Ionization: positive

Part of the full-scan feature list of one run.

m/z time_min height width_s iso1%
243.886 13.70 4.7e1 10 -
141.956 13.70 4.1e1 7 -
435.260 13.71 1.9e1 5 -
245.877 13.71 1.8e1 5 -
115.967 13.72 2.8e1 8 -
277.218 13.72 2.7e1 6 -
333.138 13.72 2.3e1 4 -
443.346 13.72 1.7e1 3 -
113.014 13.73 3.9e1 44 -
263.239 13.73 3.4e1 7 -
493.176 13.73 1.7e1 6 -
145.955 13.75 3.2e1 9 -
399.308 13.75 2.2e1 3 -
457.235 13.76 6.0e1 10 -
443.325 13.76 1.9e1 6 -
182.963 13.77 6.5e1 5 -
110.016 13.77 3.0e1 8 -
101.069 13.77 2.5e1 3 -
115.963 13.78 3.1e1 16 -
165.989 13.78 3.0e1 3 -
747.426 13.78 2.3e1 5 -
633.426 13.78 1.6e1 8 -
112.515 13.79 3.7e1 10 -
110.019 13.79 3.6e1 5 -
154.967 13.80 3.7e1 25 -
140.999 13.81 3.6e1 5 -
517.378 13.81 3.4e1 5 -
115.967 13.82 2.8e1 8 -
691.399 13.83 3.3e1 7 -
137.967 13.83 2.0e1 3 -
280.263 13.84 2.0e1 4 -
178.994 13.84 2.0e1 4 -
184.986 13.85 7.6e1 52 -
241.885 13.85 4.6e1 4 -
140.956 13.85 2.4e1 4 -
429.319 13.86 4.1e1 4 -
110.016 13.88 3.0e1 3 -
142.992 13.88 2.5e1 3 -
243.887 13.89 5.1e1 5 -
144.985 13.89 2.0e1 2 -
140.995 13.90 5.8e1 43 -
110.018 13.90 3.2e1 22 -
145.957 13.91 4.0e1 9 -
138.974 13.91 2.8e1 8 -
158.963 13.93 2.9e1 7 -
141.971 13.94 7.9e1 4 -
165.987 13.94 2.9e1 8 -
117.961 13.94 1.7e1 6 -
141.960 13.99 5.8e1 3 -
243.886 13.99 5.0e1 2 -
182.962 14.00 7.9e1 14 -
619.432 14.00 1.7e1 4 -
417.247 14.01 5.9e1 4 -
600.418 14.02 3.3e1 3 -
115.965 14.03 3.1e1 10 -
157.084 14.03 2.4e1 11 -
633.422 14.03 1.8e1 4 -
165.986 14.04 2.6e1 18 -
142.990 14.04 2.4e1 7 -
223.989 14.05 5.2e1 8 -
241.886 14.05 3.4e1 8 -
158.966 14.05 2.6e1 5 -
245.881 14.05 2.6e1 10 -
399.321 14.07 1.6e1 3 -
485.114 14.09 8.6e1 3 39
263.239 14.09 7.4e1 3 -
143.961 14.10 7.8e1 112 -
355.283 14.11 6.2e1 5 -
141.957 14.11 4.5e1 4 -
186.977 14.11 4.2e1 4 -
154.972 14.11 2.6e1 5 -
245.232 14.11 2.4e1 7 -
263.236 14.11 7.0e1 3 -
137.967 14.11 2.5e1 4 -
138.980 14.12 2.6e1 5 -
101.069 14.12 1.9e1 5 -
145.956 14.13 2.6e1 12 -
138.975 14.13 2.3e1 5 -
112.517 14.15 3.4e1 10 -
140.956 14.15 1.8e1 4 -
352.321 14.16 2.7e1 4 -
753.436 14.16 2.0e1 5 -
333.155 14.17 6.2e1 3 -
457.222 14.17 2.8e1 5 -
154.966 14.18 2.6e1 4 -
115.965 14.18 2.2e1 11 -
144.983 14.18 1.7e1 6 -
641.112 14.19 2.2e1 2 -
512.224 14.21 3.9e1 3 -
101.071 14.21 2.5e1 29 -
157.080 14.21 2.3e1 5 -
399.302 14.22 1.9e1 5 -
1250.650 14.23 6.5e1 8 -
223.991 14.23 4.7e1 5 -
692.417 14.23 2.9e1 5 -
291.114 14.23 2.6e1 3 -
385.191 14.24 8.6e1 7 -
813.384 14.24 7.1e1 3 -
1251.626 14.24 6.3e1 4 -
811.527 14.24 5.0e1 6 61
624.830 14.24 4.3e1 6 -
767.386 14.24 3.5e1 4 -
513.393 14.24 3.3e1 8 -
272.091 14.24 3.2e1 8 -
1732.897 14.24 2.8e1 6 -
817.394 14.24 2.4e1 4 -
754.504 14.24 1.8e1 5 -
100.009 14.24 1.6e1 10 -
537.187 14.25 8.7e1 6 -
291.611 14.25 3.1e1 4 -
313.274 14.25 2.3e1 4 -
991.541 14.25 2.1e1 5 -
569.321 14.25 1.9e1 4 -
701.389 14.26 5.0e1 4 -
725.401 14.26 3.7e1 5 -
1020.443 14.26 3.5e1 4 -
1253.658 14.26 2.8e1 4 -
543.171 14.26 2.3e1 5 -
749.420 14.27 7.0e1 5 -
269.090 14.27 5.5e1 9 -
948.516 14.27 4.9e1 5 -
1445.904 14.27 3.9e1 5 -
653.284 14.27 3.0e1 3 51
649.389 14.27 2.6e1 6 -
816.398 14.27 2.1e1 4 -
1194.741 14.27 8.3e1 7 52
628.347 14.27 4.9e1 4 -
661.349 14.27 4.9e1 5 -
737.459 14.27 4.3e1 5 -
425.289 14.27 2.5e1 4 -
616.819 14.27 2.5e1 7 -
385.694 14.28 4.3e1 7 -
1018.445 14.28 4.1e1 10 -
750.439 14.28 3.5e1 8 -
141.981 14.28 3.4e1 5 -
291.602 14.28 2.7e1 3 -
1010.507 14.28 2.6e1 4 -
1731.922 14.28 2.5e1 6 -
157.084 14.28 2.3e1 13 -
753.459 14.28 2.0e1 5 -
1215.707 14.29 6.5e1 6 76
691.406 14.29 5.6e1 5 -
600.421 14.29 4.7e1 4 -
1252.638 14.29 4.1e1 3 -
1504.721 14.29 3.5e1 7 -
634.405 14.29 2.4e1 5 -
468.457 14.29 2.0e1 6 -
562.321 14.30 3.3e1 5 -
891.460 14.30 3.3e1 3 -
703.441 14.30 1.9e1 8 -
1506.715 14.31 2.9e1 9 -
968.516 14.31 2.7e1 4 -
717.409 14.31 2.6e1 4 -
1019.447 14.32 6.6e1 15 66
633.416 14.32 6.1e1 5 -
599.409 14.32 4.6e1 8 -
1043.439 14.32 3.7e1 10 -
309.170 14.32 2.9e1 3 -
468.268 14.32 2.7e1 10 -
206.101 14.32 1.6e1 3 -
600.413 14.32 6.0e1 5 -
377.267 14.32 5.7e1 5 -
1503.713 14.32 5.3e1 11 -
511.728 14.33 5.6e1 18 -
781.315 14.33 2.9e1 9 -
100.013 14.33 2.4e1 6 -
540.538 14.33 1.7e1 5 -
536.186 14.34 7.0e1 20 -
182.964 14.34 6.5e1 8 -
579.207 14.34 6.0e1 7 -
484.278 14.34 5.5e1 6 -
948.518 14.34 4.7e1 3 -
989.513 14.34 4.7e1 9 -
112.515 14.34 3.1e1 7 -
1121.395 14.34 2.5e1 5 -
154.967 14.34 2.4e1 8 -
504.452 14.34 2.2e1 3 -
452.426 14.34 1.9e1 3 -
552.546 14.34 1.6e1 4 -
527.239 14.35 5.1e1 5 -
539.683 14.35 4.6e1 5 -
521.237 14.35 3.0e1 4 -
1044.430 14.35 1.7e1 9 -
527.228 14.36 7.2e1 5 21
542.189 14.36 4.9e1 22 -
512.721 14.36 3.8e1 4 -
624.195 14.36 2.6e1 4 -
1060.450 14.36 2.1e1 8 -
967.536 14.37 8.0e1 18 -
269.098 14.38 5.0e1 10 -
639.126 14.38 4.7e1 7 -
702.470 14.38 3.3e1 5 -
780.822 14.38 2.5e1 5 -
158.963 14.38 2.0e1 14 -
512.223 14.38 6.2e1 3 -
291.611 14.38 5.1e1 12 -
1009.506 14.38 4.9e1 13 -
313.267 14.38 4.5e1 7 -
685.122 14.38 3.5e1 16 -
1504.723 14.38 3.3e1 6 -
304.977 14.38 2.3e1 7 -
1045.420 14.38 2.1e1 2 -
606.597 14.38 1.9e1 4 -
290.608 14.39 8.3e1 22 -
579.187 14.39 4.5e1 6 -
417.245 14.39 3.1e1 6 -
503.713 14.39 2.6e1 8 -
538.193 14.40 5.6e1 8 44
113.016 14.40 3.2e1 2 -
115.962 14.40 2.6e1 5 -
503.224 14.41 5.0e1 11 -
521.216 14.41 2.4e1 11 -
1505.689 14.41 2.4e1 4 -
513.230 14.41 2.2e1 3 -
590.570 14.41 1.8e1 4 -
1123.361 14.41 1.7e1 6 -
443.336 14.42 3.4e1 9 -
144.983 14.42 2.4e1 3 -
113.962 14.42 1.8e1 4 -
507.476 14.42 1.8e1 5 -
1044.420 14.42 1.7e1 6 -
643.129 14.42 1.6e1 7 -
184.984 14.43 6.6e1 5 -
291.108 14.43 2.9e1 9 -
608.609 14.43 1.9e1 6 -
917.515 14.43 1.7e1 6 -
137.961 14.43 1.6e1 5 -
302.981 14.43 4.4e1 4 -
579.197 14.43 3.9e1 3 -
537.686 14.43 2.2e1 6 -
183.965 14.43 1.6e1 4 -
466.431 14.44 3.0e1 4 -
492.456 14.44 2.4e1 11 -
709.121 14.44 2.0e1 3 -
355.292 14.44 1.9e1 3 -
1022.469 14.45 5.2e1 5 -
580.209 14.45 3.5e1 6 -
687.112 14.45 2.5e1 5 -
101.072 14.46 2.8e1 11 -
600.166 14.46 1.8e1 4 -
1009.497 14.48 3.3e1 3 -
492.444 14.48 3.2e1 5 -
112.518 14.48 2.7e1 12 -
574.539 14.48 2.0e1 4 -
186.980 14.49 4.1e1 7 -
399.310 14.49 2.3e1 3 -
142.990 14.49 2.0e1 4 -
1018.446 14.49 1.8e1 4 -
607.176 14.49 3.6e1 6 -
482.458 14.49 2.8e1 4 -
355.283 14.50 2.2e1 8 -
1025.440 14.50 1.8e1 5 -
243.880 14.51 3.4e1 6 -
1020.460 14.51 1.6e1 6 -
143.960 14.52 6.6e1 9 -
140.992 14.52 4.0e1 11 -
536.514 14.52 2.2e1 6 -
337.282 14.52 2.1e1 4 -
564.561 14.52 2.1e1 6 -
245.886 14.52 2.0e1 5 -
470.475 14.53 1.8e1 4 -
501.343 14.53 1.7e1 3 -
245.879 14.54 2.4e1 7 -
524.518 14.54 2.1e1 7 -
100.011 14.54 2.1e1 13 -
243.884 14.54 4.1e1 6 -
154.966 14.54 2.5e1 6 -
566.577 14.54 2.5e1 10 -
115.963 14.54 2.3e1 7 -
480.451 14.55 2.2e1 5 -
115.967 14.55 2.2e1 6 -
634.620 14.55 1.8e1 7 -
705.450 14.56 7.0e1 4 51
561.409 14.56 6.2e1 8 -
680.486 14.56 3.8e1 4 -
779.431 14.56 1.8e1 3 -
758.511 14.57 8.4e1 6 47
723.467 14.57 5.9e1 9 -
140.996 14.57 4.7e1 7 -
269.090 14.57 2.9e1 4 -
241.884 14.57 2.2e1 5 -
539.690 14.57 1.9e1 7 -
640.330 14.57 1.9e1 5 -
542.200 14.58 3.0e1 3 -
640.320 14.58 2.3e1 5 -
562.529 14.58 2.2e1 6 -
604.576 14.58 2.2e1 11 -
679.410 14.58 2.0e1 4 -
154.970 14.58 1.9e1 12 -
641.332 14.58 1.7e1 7 -
758.503 14.59 8.2e1 6 -
157.080 14.59 2.2e1 5 -
516.456 14.59 1.8e1 11 -
454.432 14.59 1.7e1 7 -
271.098 14.60 6.6e1 4 -
540.197 14.60 5.5e1 6 -
618.604 14.60 2.5e1 5 -
606.597 14.60 2.4e1 6 -
532.476 14.60 1.9e1 7 -
968.532 14.60 1.8e1 6 -
137.967 14.60 1.6e1 6 -
485.284 14.61 4.5e1 7 -
138.972 14.61 2.6e1 7 -
504.453 14.61 2.5e1 5 -
399.199 14.61 2.5e1 8 -
284.912 14.61 2.3e1 5 -
507.494 14.61 1.8e1 5 -
602.561 14.62 2.0e1 7 60
578.556 14.63 2.9e1 11 -
630.601 14.63 1.9e1 5 -
113.962 14.63 1.6e1 5 -
592.580 14.64 3.3e1 8 -
576.546 14.64 2.7e1 12 -
498.499 14.64 1.9e1 6 -
634.625 14.65 2.1e1 4 -
494.476 14.65 3.6e1 8 -
510.485 14.65 2.7e1 6 -
562.541 14.65 2.7e1 3 -
574.540 14.65 1.9e1 5 -
520.487 14.66 3.2e1 11 -
145.954 14.66 2.8e1 9 -
646.618 14.66 2.0e1 7 -
644.605 14.66 1.6e1 4 -
485.288 14.67 5.0e1 13 -
540.541 14.67 3.1e1 2 -
580.206 14.67 3.1e1 6 -
522.502 14.67 2.7e1 9 -
270.099 14.68 6.0e1 4 -
302.981 14.68 5.2e1 4 -
291.613 14.68 2.6e1 10 -
610.596 14.68 1.7e1 4 -
659.287 14.69 9.0e1 5 33
110.017 14.69 2.4e1 15 -
478.427 14.69 2.2e1 3 -
490.442 14.69 1.9e1 6 -
558.499 14.69 1.6e1 4 -
529.392 14.70 8.3e1 5 -
548.516 14.70 3.4e1 5 -
497.315 14.71 3.5e1 2 -
580.578 14.71 3.3e1 10 -
484.487 14.71 2.4e1 8 -
467.274 14.71 7.5e1 14 -
186.977 14.71 3.7e1 5 -
506.459 14.71 3.6e1 4 -
967.549 14.71 3.2e1 4 -
574.533 14.71 2.7e1 5 -
578.563 14.71 2.5e1 6 -
545.398 14.71 2.3e1 3 -
727.478 14.71 2.2e1 3 -
618.595 14.71 1.8e1 7 -
243.887 14.72 5.6e1 10 -
726.486 14.72 5.3e1 8 -
566.574 14.72 3.5e1 3 -
625.331 14.72 2.0e1 4 -
512.516 14.72 1.9e1 4 -
183.970 14.72 1.6e1 4 -
115.967 14.73 2.9e1 4 -
552.535 14.73 2.8e1 7 -
590.554 14.73 2.7e1 5 -
602.549 14.73 1.8e1 7 -
223.987 14.74 5.7e1 22 -
449.265 14.74 5.4e1 9 -
480.454 14.74 4.1e1 8 -
157.083 14.74 2.3e1 5 -
969.546 14.74 1.9e1 10 -
241.886 14.75 3.3e1 12 -
468.459 14.75 3.3e1 13 -
496.481 14.75 3.2e1 6 -
580.207 14.75 2.9e1 4 -
616.590 14.75 2.0e1 6 -
184.986 14.76 7.8e1 7 -
314.278 14.76 7.2e1 14 -
482.466 14.76 3.5e1 8 -
548.507 14.76 3.1e1 6 -
498.505 14.76 2.0e1 5 -
648.632 14.76 1.6e1 5 -
636.634 14.76 1.8e1 7 -
186.980 14.77 3.9e1 14 -
529.256 14.77 3.3e1 4 -
144.985 14.77 2.5e1 4 -
635.631 14.77 1.6e1 4 -
520.480 14.78 3.5e1 12 -
518.472 14.78 3.0e1 15 -
245.881 14.78 2.6e1 10 -
673.439 14.78 2.2e1 5 -
595.588 14.78 1.9e1 6 -
113.962 14.78 1.7e1 4 -
140.993 14.79 5.4e1 13 -
504.455 14.80 2.3e1 5 -
506.464 14.81 3.2e1 3 -
524.517 14.81 2.9e1 5 -
165.990 14.81 2.4e1 11 -
478.433 14.81 2.2e1 6 -
291.618 14.81 1.9e1 4 -
520.495 14.82 3.9e1 5 -
508.480 14.82 3.6e1 5 -
546.491 14.82 3.1e1 10 -
183.964 14.82 2.0e1 5 -
523.496 14.82 1.8e1 3 -
544.198 14.82 1.7e1 4 -
